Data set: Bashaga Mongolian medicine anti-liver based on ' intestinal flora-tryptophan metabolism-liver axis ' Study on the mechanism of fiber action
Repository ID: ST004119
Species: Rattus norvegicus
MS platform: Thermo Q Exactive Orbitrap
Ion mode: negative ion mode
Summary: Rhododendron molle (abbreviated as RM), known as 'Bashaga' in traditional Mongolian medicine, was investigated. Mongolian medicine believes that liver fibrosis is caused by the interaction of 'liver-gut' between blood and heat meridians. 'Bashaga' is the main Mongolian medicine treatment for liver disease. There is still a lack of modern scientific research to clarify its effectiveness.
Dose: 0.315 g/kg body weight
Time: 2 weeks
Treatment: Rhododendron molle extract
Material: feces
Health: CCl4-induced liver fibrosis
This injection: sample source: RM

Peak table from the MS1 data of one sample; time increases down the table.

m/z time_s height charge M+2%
224.0923 165 2.3e5 - -
277.0385 165 2.3e5 - -
238.0715 165 2.3e5 - -
219.0439 165 2.1e5 - -
340.1511 165 2.0e5 - -
231.0981 165 1.8e5 - -
272.0776 165 1.7e5 - -
234.0073 165 1.7e5 - -
189.0397 165 1.7e5 - -
195.0325 165 1.6e5 - -
152.0340 165 1.6e5 - -
294.0290 165 1.6e5 - -
234.0978 165 1.6e5 - -
203.0554 165 1.6e5 - -
144.0655 165 1.6e5 - -
319.0963 165 1.6e5 - -
207.0326 165 1.5e5 - -
240.0986 165 1.4e5 - -
275.0779 165 1.4e5 - -
130.0498 165 1.3e5 - -
321.0755 165 1.3e5 - -
325.9965 165 1.3e5 - -
306.1193 165 1.2e5 - -
290.0339 165 1.2e5 - -
177.0759 165 1.2e5 - -
677.1763 165 1.2e5 - -
218.0664 165 1.2e5 - -
259.0391 165 1.1e5 - -
284.1252 165 1.1e5 - -
287.1249 165 1.0e5 - -
316.1511 165 1.0e5 - -
237.0981 165 1.0e5 - -
387.0420 165 1.0e5 - -
307.0129 165 9.8e4 - -
240.0875 165 9.1e4 - -
246.0616 165 8.9e4 - -
164.0344 165 8.8e4 - -
233.0664 165 8.1e4 - -
341.1353 165 8.0e4 - -
248.0774 165 7.8e4 - -
227.1032 165 7.3e4 - -
295.1299 165 6.6e4 - -
226.1192 165 6.3e4 - -
197.0560 165 5.6e4 - -
369.1406 165 5.3e4 - -
324.0393 165 4.9e4 - -
220.0821 165 4.9e4 - -
301.1405 165 4.7e4 - -
142.0498 168 6.3e5 - -
207.0867 168 4.3e5 - -
259.1297 168 3.3e5 - -
230.0665 168 3.2e5 - -
204.0870 168 3.1e5 - -
273.0728 168 2.5e5 - -
250.0389 168 2.4e5 - -
210.0878 168 1.6e5 - -
235.0818 168 1.6e5 - -
283.1299 168 7.9e4 - -
349.0598 168 7.1e4 - -
199.0717 168 6.8e4 - -
241.1190 168 5.5e4 - -
305.0336 170 5.6e5 - -
108.0441 170 5.0e5 - -
117.0180 170 4.8e5 - -
261.0437 170 3.3e5 - -
279.0178 170 3.2e5 - -
281.9709 170 3.0e5 - -
251.0229 170 2.7e5 - -
180.0518 170 2.6e5 - -
276.0176 170 2.4e5 - -
221.0120 170 2.0e5 - -
239.0592 170 2.0e5 - -
120.0442 170 1.9e5 - -
247.0820 170 1.8e5 - -
255.1349 170 1.6e5 - -
249.0977 170 1.5e5 - -
278.1244 170 1.4e5 - -
205.0711 170 1.3e5 - -
262.0932 170 1.3e5 - -
308.0446 170 1.2e5 - -
136.0392 170 1.2e5 - -
283.1411 170 1.1e5 - -
209.0484 170 1.1e5 - -
294.0654 170 1.1e5 - -
215.1032 170 1.0e5 - -
243.1347 170 9.8e4 - -
321.1119 170 9.7e4 - -
257.0777 170 9.5e4 - -
259.0933 170 8.4e4 - -
306.0652 170 7.9e4 - -
258.0617 170 7.5e4 - -
204.0331 170 7.4e4 - -
163.0602 170 7.0e4 - -
261.0981 170 6.7e4 - -
289.1041 170 6.6e4 - -
244.0282 170 5.4e4 - -
291.0543 172 6.4e5 - -
220.0280 172 4.5e5 - -
262.0391 172 4.4e5 - -
226.0352 172 4.1e5 - -
225.0069 172 3.6e5 - -
264.0548 172 3.1e5 - -
264.9682 172 2.9e5 - -
200.0557 172 2.7e5 - -
191.0917 172 2.6e5 - -
535.1779 172 2.6e5 - -
221.1025 172 2.4e5 - -
298.0601 172 2.2e5 - -
214.0715 172 2.2e5 - -
278.0339 172 2.2e5 - -
295.0491 172 2.2e5 - -
174.0763 172 2.1e5 - -
280.9619 172 2.1e5 - -
339.0678 172 2.0e5 - -
267.0545 172 2.0e5 - -
211.0718 172 1.9e5 - -
245.0119 172 1.9e5 - -
237.0435 172 1.9e5 - -
417.0972 172 1.7e5 - -
291.9954 172 1.7e5 - -
285.1091 172 1.7e5 - -
283.0495 172 1.4e5 - -
353.1718 172 1.4e5 - -
234.0438 172 1.3e5 - -
248.1137 172 1.2e5 - -
245.0664 172 1.1e5 - -
215.0556 172 1.1e5 - -
276.0547 172 1.1e5 - -
293.0337 172 1.0e5 - -
415.1716 172 1.0e5 - -
311.0806 172 1.0e5 - -
283.0855 172 1.0e5 - -
205.0169 172 1.0e5 - -
317.0809 172 1.0e5 - -
185.0447 172 9.8e4 - -
202.0173 172 9.4e4 - -
309.0652 172 9.2e4 - -
281.1142 172 9.1e4 - -
155.0339 172 9.1e4 - -
237.0877 172 8.8e4 - -
263.0230 172 8.8e4 - -
415.0815 172 8.6e4 - -
357.0398 172 8.5e4 - -
330.1667 172 7.6e4 - -
231.0506 172 7.1e4 - -
347.1458 172 7.0e4 - -
267.0987 172 7.0e4 - -
369.1306 172 6.9e4 - -
277.0863 172 6.4e4 - -
304.0496 172 5.8e4 - -
327.1561 172 5.2e4 - -
305.1249 172 4.6e4 - -
233.0121 174 4.0e5 - -
138.0185 174 3.4e5 - -
235.1183 174 3.1e5 - -
287.0885 174 2.7e5 - -
279.0543 174 2.2e5 - -
288.0547 174 1.9e5 - -
219.0869 174 1.6e5 - -
247.0279 174 1.4e5 - -
221.0485 174 1.4e5 - -
159.0653 174 1.1e5 - -
140.0705 174 9.6e4 - -
242.0125 174 9.1e4 - -
291.1086 174 8.7e4 - -
228.0509 174 8.5e4 - -
317.1350 174 7.3e4 - -
279.1350 174 7.1e4 - -
125.0344 174 6.9e4 - -
337.0599 174 6.9e4 - -
309.1095 174 6.9e4 - -
229.0349 174 6.7e4 - -
267.1351 174 6.2e4 - -
259.0825 174 6.1e4 - -
322.0601 174 6.0e4 - -
284.0775 174 5.6e4 - -
295.0856 176 3.7e5 1 40
230.1030 176 3.2e5 - -
171.0654 176 3.0e5 - -
231.0329 176 2.6e5 - -
223.0642 176 2.3e5 - -
281.0701 176 2.1e5 - -
334.1410 176 2.0e5 - -
170.0449 176 1.8e5 - -
244.1188 176 1.7e5 - -
243.0508 176 1.6e5 - -
242.0667 176 1.5e5 - -
178.0501 176 1.5e5 - -
321.1554 176 1.5e5 - -
286.0755 176 1.4e5 - -
255.0985 176 1.3e5 - -
175.0603 176 1.2e5 - -
263.0775 176 1.2e5 - -
255.9918 176 1.1e5 - -
225.0876 176 1.0e5 - -
273.0625 176 9.9e4 - -
293.1144 176 9.8e4 - -
212.0559 176 9.6e4 - -
353.1362 176 9.3e4 - -
199.0605 176 9.0e4 - -
273.1091 176 8.6e4 - -
153.0294 176 8.4e4 - -
303.0180 176 8.4e4 - -
339.0758 176 8.3e4 - -
274.0390 176 8.2e4 - -
329.1355 176 7.9e4 - -
179.0375 176 7.9e4 - -
282.1094 176 7.4e4 - -
309.1455 176 5.6e4 - -
305.1605 178 5.4e5 1 -
284.0598 178 5.1e5 - -
232.0281 178 5.0e5 - -
230.9598 178 4.4e5 - -
164.0707 178 4.1e5 - -
258.0982 178 4.1e5 - -
251.0595 178 3.5e5 - -
173.0446 178 2.8e5 - -
277.1292 178 2.5e5 - -
161.0809 178 2.5e5 - -
193.0169 178 2.3e5 - -
323.0805 178 2.2e5 - -
188.0920 178 2.2e5 - -
269.1144 178 2.2e5 - -
271.0936 178 2.1e5 - -
265.0387 178 1.8e5 - -
244.0823 178 1.8e5 - -
321.0650 178 1.7e5 - -
253.0750 178 1.7e5 - -
281.0891 178 1.7e5 - -
213.9570 178 1.6e5 - -
222.0400 178 1.6e5 - -
299.1247 178 1.5e5 - -
218.0123 178 1.5e5 - -
226.0716 178 1.4e5 - -
216.0331 178 1.4e5 - -
143.0339 178 1.3e5 - -
113.0232 178 1.1e5 - -
292.0497 178 1.0e5 - -
256.0825 178 1.0e5 - -
258.1459 178 1.0e5 - -
270.0983 178 1.0e5 - -
289.0499 178 9.9e4 - -
260.0234 178 9.6e4 - -
297.1090 178 9.3e4 - -
271.1299 178 9.0e4 - -
216.0126 178 8.8e4 - -
367.1062 178 8.3e4 - -
288.1088 178 7.4e4 - -
231.0205 178 7.3e4 - -
219.0328 178 7.2e4 - -
290.1245 178 7.2e4 - -
375.0756 178 5.8e4 - -
189.0219 178 4.6e4 - -
299.0805 180 2.1e5 - -
187.1080 180 2.1e5 - -
255.0543 180 2.1e5 - -
229.0826 180 2.0e5 - -
312.1201 180 1.9e5 - -
249.0437 180 1.9e5 - -
230.0125 180 1.8e5 - -
205.1076 180 1.7e5 - -
235.0279 180 1.6e5 - -
213.0875 180 1.6e5 - -
333.0286 180 1.3e5 - -
201.1238 180 1.2e5 - -
308.0804 180 1.1e5 - -
286.0928 180 9.5e4 - -
363.0756 180 8.4e4 - -
365.0908 180 8.4e4 - -
158.0813 180 8.4e4 - -
314.1247 180 7.5e4 - -
231.1347 180 7.0e4 - -
109.0394 180 4.9e4 - -
253.1192 182 4.8e5 - -
273.1344 182 4.1e5 - -
273.0981 182 3.2e5 - -
187.0968 182 2.4e5 - -
200.0922 182 2.4e5 - -
289.0388 182 1.8e5 - -
216.0872 182 1.6e5 - -
186.0400 182 1.6e5 - -
202.1078 182 1.3e5 - -
227.1397 182 1.3e5 - -
191.0376 182 1.1e5 - -
263.1499 182 1.1e5 - -
217.0713 182 1.1e5 - -
168.0657 182 1.0e5 - -
333.0760 182 8.0e4 - -
310.9371 182 6.6e4 - -
263.1136 182 6.0e4 - -
290.1147 182 4.9e4 - -
204.0295 184 6.0e5 - -
269.1507 184 6.0e5 - -
361.0960 184 4.8e5 1 -
249.0072 184 2.4e5 - -
214.1080 184 2.2e5 - -
269.0779 184 2.1e5 - -
301.0940 184 2.1e5 - -
176.0344 184 2.1e5 - -
215.0379 184 2.0e5 - -
193.0975 184 1.7e5 - -
262.0866 184 1.6e5 - -
260.1139 184 1.6e5 - -
229.0170 184 1.6e5 - -
317.0334 184 1.5e5 - -
319.1398 184 1.5e5 - -
293.1508 184 1.3e5 - -
317.1242 184 1.2e5 - -
333.0650 184 1.1e5 - -
148.0394 184 8.7e4 - -
238.1081 184 8.0e4 - -
246.0440 184 7.7e4 - -
224.0560 184 7.4e4 - -
290.0706 184 6.8e4 - -
268.0828 184 5.5e4 - -
212.0923 184 5.5e4 - -
381.1218 184 4.7e4 - -
267.0909 186 5.4e5 - -
265.0752 186 3.7e5 - -
303.1560 186 3.6e5 - -
205.0612 186 2.7e5 - -
201.0221 186 2.6e5 - -
209.0119 186 2.6e5 - -
228.0332 186 2.4e5 - -
234.0401 186 2.4e5 - -
247.1184 186 2.3e5 - -
229.1554 186 2.0e5 - -
311.1248 186 2.0e5 - -
229.0713 186 1.7e5 - -
319.0491 186 1.6e5 - -
365.1367 186 1.4e5 - -
499.1278 186 1.4e5 - -
228.0873 186 1.4e5 - -
307.9905 186 1.4e5 - -
215.0491 186 1.2e5 - -
225.0763 186 1.1e5 - -
397.2229 186 1.0e5 - -
284.1139 186 1.0e5 - -
240.0510 186 8.7e4 - -
287.0594 186 8.2e4 - -
285.1455 186 7.2e4 - -
122.0599 186 7.1e4 - -
112.0391 186 6.2e4 - -
349.1866 186 5.1e4 - -
312.1091 186 4.7e4 - -
383.0917 189 4.0e5 1 -
297.0660 189 3.6e5 - -
323.1611 189 3.3e5 - -
282.0441 189 2.7e5 - -
279.0179 189 2.7e5 - -
124.0392 189 2.3e5 - -
179.0341 189 2.3e5 - -
203.0819 189 2.2e5 - -
198.0765 189 2.1e5 - -
254.0667 189 1.8e5 - -
245.1027 189 1.7e5 - -
210.0401 189 1.0e5 - -
166.0499 189 8.2e4 - -
284.0833 189 8.1e4 - -
519.1436 189 7.5e4 - -
327.1108 189 7.0e4 - -
193.0534 189 6.8e4 - -
150.0549 189 6.3e4 - -
361.0596 189 4.5e4 - -
145.0496 191 4.6e5 - -
276.0988 191 4.6e5 - -
187.0604 191 4.4e5 - -
295.0967 191 3.8e5 - -
259.0281 191 2.6e5 - -
263.0672 191 2.5e5 - -
273.0438 191 2.3e5 - -
268.0284 191 2.2e5 - -
341.0619 191 2.1e5 - -
232.1186 191 2.0e5 - -
291.1812 191 1.6e5 - -
295.1662 191 1.6e5 - -
232.0904 191 1.2e5 - -
258.0440 191 1.0e5 - -
283.0934 191 9.7e4 - -
337.0406 191 9.4e4 - -
331.0128 191 8.1e4 - -
190.0501 191 8.1e4 - -
297.0362 191 7.8e4 - -
305.0700 193 3.7e5 - -
349.0959 193 1.8e5 - -
303.1093 193 1.7e5 - -
311.1687 193 1.7e5 - -
435.1297 193 1.5e5 - -
332.0780 193 1.0e5 - -
391.1064 193 1.0e5 - -
389.0909 193 9.7e4 - -
347.0806 193 9.7e4 - -
330.0652 193 7.2e4 - -
243.0330 193 5.1e4 - -
301.1291 195 5.2e5 1 12
277.0750 195 2.8e5 - -
485.1120 195 2.6e5 - -
472.2764 195 2.4e5 - -
409.2809 195 2.3e5 - -
264.0873 195 2.2e5 - -
